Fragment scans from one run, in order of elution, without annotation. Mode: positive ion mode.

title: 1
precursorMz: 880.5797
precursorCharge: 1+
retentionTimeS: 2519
mass_to_charge: [575.5343, 793.5197, 621.5038, 862.7321, 283.0651, 623.6146, 286.9576, 695.6422, 599.5679, 624.4493, 844.6631, 835.7100, 779.7021, 576.4212, 821.6184, 820.6318, 607.5137, 822.6625]
intensity: [100.0, 45.3, 16.9, 11.8, 6.6, 6.0, 5.6, 5.2, 4.4, 4.2, 4.2, 3.6, 3.6, 3.4, 3.2, 3.1, 2.7, 2.5]

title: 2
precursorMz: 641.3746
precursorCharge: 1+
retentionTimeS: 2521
mass_to_charge: [194.9685, 623.2310, 578.6130, 596.4384, 549.5442, 605.5425, 456.4076, 481.4401]
intensity: [100.0, 9.7, 4.3, 3.0, 2.7, 2.3, 2.2, 2.1]

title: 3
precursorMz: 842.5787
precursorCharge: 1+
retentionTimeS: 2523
mass_to_charge: [657.6042, 824.5962, 622.5054, 656.5923, 625.6394, 671.5710, 387.2236, 184.0056, 655.6517, 506.3965, 524.3766, 806.6378, 808.7010, 825.6094, 761.6656, 658.4963, 797.5237]
intensity: [100.0, 39.9, 14.7, 8.8, 8.6, 6.0, 5.9, 5.7, 5.3, 5.1, 4.8, 4.5, 4.3, 2.5, 2.4, 2.2, 2.0]

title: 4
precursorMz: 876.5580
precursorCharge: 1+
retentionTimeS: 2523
mass_to_charge: [198.9740, 791.4808, 184.0732, 216.9876, 535.2361, 437.1997, 475.1553, 265.7369, 146.8988, 155.8168, 381.9393, 115.0281, 775.8797, 364.2824, 180.9648, 206.0216, 106.8767, 304.7543]
intensity: [100.0, 73.0, 59.2, 11.2, 6.8, 6.4, 6.3, 5.9, 5.7, 5.6, 5.5, 5.5, 5.4, 5.4, 5.4, 5.3, 5.2, 5.2]

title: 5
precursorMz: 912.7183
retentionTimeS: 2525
mass_to_charge: [894.5138, 849.5741, 895.4899, 792.6278, 727.7444, 607.9698, 649.5839, 825.4373, 826.6578, 782.6595, 827.6588, 850.4957, 828.6003, 485.2197, 876.8329, 590.5377, 839.5632, 854.5785]
intensity: [100.0, 59.9, 55.0, 46.6, 42.1, 37.1, 37.1, 35.9, 35.4, 18.9, 18.8, 18.6, 17.4, 17.2, 17.0, 16.8, 16.5, 14.1]

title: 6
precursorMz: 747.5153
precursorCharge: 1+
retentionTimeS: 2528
mass_to_charge: [184.0731, 185.0764, 463.2149, 710.8881, 181.0357, 380.3779, 643.9469, 610.2062, 497.5782, 96.0180, 181.8473, 459.9259]
intensity: [100.0, 13.9, 5.6, 3.2, 2.7, 2.7, 2.6, 2.3, 2.3, 2.3, 2.2, 2.1]

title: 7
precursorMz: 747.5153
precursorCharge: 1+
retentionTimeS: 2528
mass_to_charge: [575.5847, 729.6591, 184.0750, 649.6320, 469.3994, 730.6533, 301.1291, 606.6361, 388.3348, 604.6970, 507.4216, 337.3915, 389.3381, 562.4327, 650.5371, 463.3415, 688.6173, 576.4949]
intensity: [100.0, 50.2, 32.2, 27.2, 21.5, 19.7, 16.2, 16.0, 10.3, 8.9, 8.8, 8.6, 8.6, 7.7, 7.2, 6.8, 6.5, 6.4]

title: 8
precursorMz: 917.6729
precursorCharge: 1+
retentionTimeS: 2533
mass_to_charge: [470.3473, 471.3614, 469.3628, 899.6331]
intensity: [100.0, 57.6, 53.8, 7.8]

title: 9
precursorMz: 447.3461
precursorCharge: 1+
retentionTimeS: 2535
mass_to_charge: [289.0482, 141.0525, 307.1212, 85.0945, 99.0783, 149.0162]
intensity: [100.0, 80.5, 41.6, 21.1, 19.0, 4.3]

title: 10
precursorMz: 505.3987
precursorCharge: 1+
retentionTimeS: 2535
mass_to_charge: [487.5091, 460.3680, 283.0304, 281.0229, 282.0398, 477.5148, 486.7454, 488.2941, 239.0590, 223.1159, 401.1243, 413.3820, 426.4245, 429.3973, 357.2869, 449.6672, 489.2120, 221.0434]
intensity: [100.0, 96.9, 46.8, 34.5, 24.6, 22.7, 19.0, 12.8, 12.0, 11.6, 11.5, 11.1, 10.9, 10.9, 10.0, 9.7, 9.7, 9.2]

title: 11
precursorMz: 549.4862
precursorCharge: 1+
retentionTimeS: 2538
mass_to_charge: [549.4828, 313.2280, 237.1561, 239.1692, 219.1440, 531.4699, 135.0200, 123.0670, 293.2292, 137.1159, 475.5161, 121.0943, 540.8243, 149.0859, 238.1431, 314.1021, 504.4124, 532.4050]
intensity: [100.0, 58.5, 36.4, 17.0, 9.5, 8.3, 3.8, 3.7, 3.5, 3.5, 3.4, 3.2, 2.2, 2.2, 2.2, 2.1, 1.9, 1.8]

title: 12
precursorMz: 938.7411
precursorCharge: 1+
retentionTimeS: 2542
mass_to_charge: [920.7726, 875.8895, 792.5730, 793.5670, 846.7042, 640.5430, 808.9080, 878.9418, 601.4806, 865.5350, 893.5386, 815.5205, 735.5574, 637.7081, 619.9288, 919.5214, 661.6243, 753.7750]
intensity: [100.0, 38.3, 30.2, 27.6, 24.3, 20.5, 20.0, 17.4, 17.2, 16.5, 16.0, 15.6, 14.7, 14.0, 13.7, 13.4, 13.1, 12.9]

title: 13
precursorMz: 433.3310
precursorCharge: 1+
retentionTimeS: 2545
mass_to_charge: [275.0899, 289.0496, 141.0406, 127.0620, 148.9545, 320.8841, 85.1031, 293.1000, 322.8795, 307.1065, 99.0706, 415.2641, 318.9167, 388.2205, 210.9587, 208.8695, 416.2513, 344.9724]
intensity: [100.0, 91.9, 55.5, 42.6, 29.7, 28.0, 22.1, 21.3, 21.0, 19.9, 14.0, 11.6, 3.8, 3.1, 3.0, 3.0, 2.9, 2.5]

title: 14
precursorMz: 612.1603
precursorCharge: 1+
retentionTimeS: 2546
mass_to_charge: [355.0697, 357.0674, 299.0615, 281.0514, 223.0639, 356.0704, 285.0092, 221.0841, 149.0448, 287.0065, 402.9833, 225.0431, 301.0586, 239.0941, 417.0327, 286.0087, 283.0481, 241.0917]
intensity: [100.0, 87.4, 44.9, 35.8, 34.2, 32.4, 30.9, 27.4, 27.1, 17.9, 14.5, 14.3, 12.3, 11.5, 10.1, 10.0, 9.2, 6.4]

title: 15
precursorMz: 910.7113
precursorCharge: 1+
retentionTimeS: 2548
mass_to_charge: [791.4747, 650.6627, 892.8390, 893.7264, 649.5740, 673.4047, 725.5421, 594.4128, 648.8232, 628.6346, 619.7705, 851.3269, 792.5975, 875.7231, 636.6163, 817.8572, 635.6603, 892.1294]
intensity: [100.0, 68.4, 64.3, 63.4, 46.6, 43.5, 43.2, 40.1, 39.2, 37.9, 32.7, 31.9, 30.5, 29.0, 28.0, 25.3, 25.2, 24.0]

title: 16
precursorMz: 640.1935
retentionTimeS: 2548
mass_to_charge: [355.0697, 281.0508, 299.0620, 223.0635, 297.0818, 371.1010, 447.3413, 584.1644, 233.8931, 172.7850, 159.1434, 583.2819, 482.0626, 602.5030, 206.7553]
intensity: [100.0, 41.1, 40.0, 32.8, 14.4, 6.9, 3.3, 3.2, 3.1, 3.0, 2.8, 2.6, 2.6, 2.5, 2.3]

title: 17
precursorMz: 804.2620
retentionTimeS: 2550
mass_to_charge: [503.0857, 741.1969, 429.0681, 371.0277, 445.0504, 280.9790, 355.0197, 785.5856, 183.9846, 786.6661, 519.1461, 619.5576, 297.0145, 523.1762, 340.9857, 740.5505, 745.5585, 266.8879]
intensity: [100.0, 67.5, 62.6, 60.1, 52.9, 49.0, 48.5, 37.3, 31.8, 28.5, 28.2, 18.2, 17.2, 13.7, 12.5, 11.6, 10.6, 10.4]

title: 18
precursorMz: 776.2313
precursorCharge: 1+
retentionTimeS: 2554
mass_to_charge: [184.0733, 355.0691, 359.0274, 285.0095, 299.0616, 223.0629, 281.0493, 341.0146, 185.0779, 429.0868, 149.0445, 165.0896, 483.3923, 227.9457, 274.9835, 312.3619, 344.7106, 147.0793]
intensity: [100.0, 47.2, 19.8, 19.3, 18.0, 11.9, 10.8, 8.3, 6.5, 6.3, 6.1, 4.6, 4.3, 4.3, 4.2, 3.9, 3.9, 3.8]

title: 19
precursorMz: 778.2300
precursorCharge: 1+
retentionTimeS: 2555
mass_to_charge: [184.0731, 355.0700, 357.0644, 356.0662, 174.8081, 299.0616, 290.7672, 517.6522, 496.9551, 373.3461, 249.9169, 98.9722, 115.1443]
intensity: [100.0, 20.1, 11.9, 9.0, 6.9, 6.7, 6.7, 6.6, 6.0, 6.0, 6.0, 6.0, 5.8]

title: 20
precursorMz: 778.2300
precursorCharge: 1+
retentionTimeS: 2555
mass_to_charge: [743.0474, 505.0913, 371.0376, 447.1644, 431.1436, 503.1967, 373.0601, 281.0206, 504.1167, 372.1292, 357.1139, 429.2122, 355.1584, 446.1954, 445.1659, 521.1241, 520.1891, 760.5997]
intensity: [100.0, 28.9, 13.1, 13.0, 11.9, 11.1, 10.8, 10.8, 10.7, 10.2, 9.1, 8.5, 8.3, 6.2, 6.0, 5.2, 5.2, 5.0]

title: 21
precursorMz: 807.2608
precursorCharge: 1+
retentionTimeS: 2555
mass_to_charge: [744.2931, 506.1336, 505.1260, 183.9640, 431.1437, 372.2299, 504.1506, 743.4357, 281.0606, 446.1344, 447.1636, 373.0510, 432.1370, 283.0263, 371.1190, 789.6589, 448.2150, 282.0616]
intensity: [100.0, 71.1, 58.4, 40.5, 36.8, 33.1, 33.0, 32.3, 30.9, 26.7, 26.2, 26.0, 23.0, 22.9, 22.5, 22.3, 18.2, 17.9]

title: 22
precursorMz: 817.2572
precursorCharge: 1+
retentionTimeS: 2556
mass_to_charge: [184.0733, 198.9744, 601.5090, 314.2759, 313.2753, 195.0029, 600.4954, 101.1375, 532.9915, 174.0519, 523.2530, 279.2331, 810.2131, 374.2089, 378.9561, 407.7822, 347.0456]
intensity: [100.0, 22.4, 20.3, 11.9, 9.6, 9.4, 7.1, 6.4, 6.2, 6.2, 6.0, 5.6, 5.6, 5.4, 5.3, 5.2, 5.0]

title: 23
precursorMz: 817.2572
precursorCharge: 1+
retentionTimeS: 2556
mass_to_charge: [600.5570, 601.5509, 599.5687, 633.6667, 800.6633, 632.7231, 184.0624, 313.2968]
intensity: [100.0, 43.6, 16.9, 6.8, 6.2, 2.9, 2.4, 2.1]

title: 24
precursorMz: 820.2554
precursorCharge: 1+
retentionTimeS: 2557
mass_to_charge: [647.5721, 625.6417, 648.5898, 184.0649, 761.5635, 802.6158, 600.6041, 602.6340, 635.6885, 626.5051, 603.6278, 195.0162, 575.5508, 801.6962, 601.6516, 679.5868, 355.1699, 634.5486]
intensity: [100.0, 69.4, 49.6, 25.1, 21.3, 15.9, 10.7, 9.4, 9.3, 8.2, 8.1, 7.7, 6.9, 5.8, 5.0, 4.9, 4.4, 4.4]

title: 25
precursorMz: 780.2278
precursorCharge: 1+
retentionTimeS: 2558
mass_to_charge: [745.0991, 505.1547, 507.2015, 373.1263, 506.0946, 639.6410, 447.1360, 357.1927, 431.1648, 183.9751, 433.1950, 372.1105, 281.1090, 762.6373, 521.2609, 283.0704, 449.2359, 299.1074]
intensity: [100.0, 18.2, 15.6, 14.6, 13.4, 12.5, 10.7, 10.2, 9.9, 9.0, 8.6, 8.6, 7.8, 7.8, 7.3, 6.5, 5.8, 5.7]

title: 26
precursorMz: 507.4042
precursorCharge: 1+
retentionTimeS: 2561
mass_to_charge: [462.3521, 489.4487, 155.0938, 490.3548, 447.3817, 448.3885, 461.3484, 225.0194, 491.2335, 283.1553, 156.1514, 253.0677, 444.4519, 471.4799, 445.3390, 463.2639, 308.3551, 289.1865]
intensity: [100.0, 54.9, 16.6, 14.7, 11.6, 11.5, 8.2, 7.7, 7.0, 6.7, 6.3, 6.0, 5.4, 5.4, 4.7, 4.6, 4.5, 4.3]

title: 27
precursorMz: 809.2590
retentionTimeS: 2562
mass_to_charge: [183.9919, 746.0211, 624.5588, 623.5419, 790.5737, 506.1112, 507.1311, 637.4795, 508.1829, 667.5204, 432.1673, 373.0526, 283.0270, 791.6422, 448.1102, 357.0153, 505.1242, 431.1385]
intensity: [100.0, 63.0, 37.6, 34.3, 25.2, 22.9, 22.8, 18.9, 18.6, 17.8, 17.3, 14.4, 13.3, 12.7, 12.5, 11.6, 11.5, 11.1]

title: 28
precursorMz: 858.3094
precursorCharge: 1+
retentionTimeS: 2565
mass_to_charge: [184.0734, 207.9980, 100.1123, 120.9663, 283.0188, 771.4833, 124.9999, 487.2272, 665.8793, 284.0442, 673.5283, 367.2955, 233.9998, 660.7203, 186.8843, 855.3683, 102.9988, 93.8748]
intensity: [100.0, 31.3, 25.6, 16.2, 15.1, 13.3, 12.9, 7.7, 6.6, 6.0, 5.9, 5.6, 5.4, 5.4, 5.3, 5.2, 5.1, 5.0]

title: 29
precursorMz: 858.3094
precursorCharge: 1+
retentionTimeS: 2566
mass_to_charge: [673.5769, 652.4565, 771.6453, 840.6332, 524.3220, 666.5448, 770.5624, 283.0660, 184.0624, 597.5837, 622.5240, 207.9740, 660.6154, 839.6837, 615.6077, 822.6160, 598.5637, 825.7484]
intensity: [100.0, 94.6, 57.3, 43.0, 25.2, 24.1, 21.9, 18.6, 18.1, 11.0, 11.0, 10.5, 9.7, 8.6, 8.5, 8.1, 6.8, 6.4]

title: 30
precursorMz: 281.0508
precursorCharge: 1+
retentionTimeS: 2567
mass_to_charge: [263.1870, 221.2245, 281.0533, 245.2688, 235.2701, 197.2170, 253.1449, 264.1146, 265.1004, 183.0825, 165.1133, 113.0017, 209.2103, 97.1007, 206.1047, 195.2443, 105.0924, 211.1845]
intensity: [100.0, 36.3, 24.3, 18.4, 7.5, 6.4, 5.2, 5.0, 5.0, 4.1, 4.0, 3.9, 3.9, 3.5, 3.3, 2.9, 2.7, 2.6]

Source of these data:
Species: Mus musculus
Instrument: LTQ Orbitrap Velos Pro
Sample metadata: material: lung; method: lipidomics LC-MS/MS positive mode, LTQ Orbitrap Velos Pro; time: 1 days
Study: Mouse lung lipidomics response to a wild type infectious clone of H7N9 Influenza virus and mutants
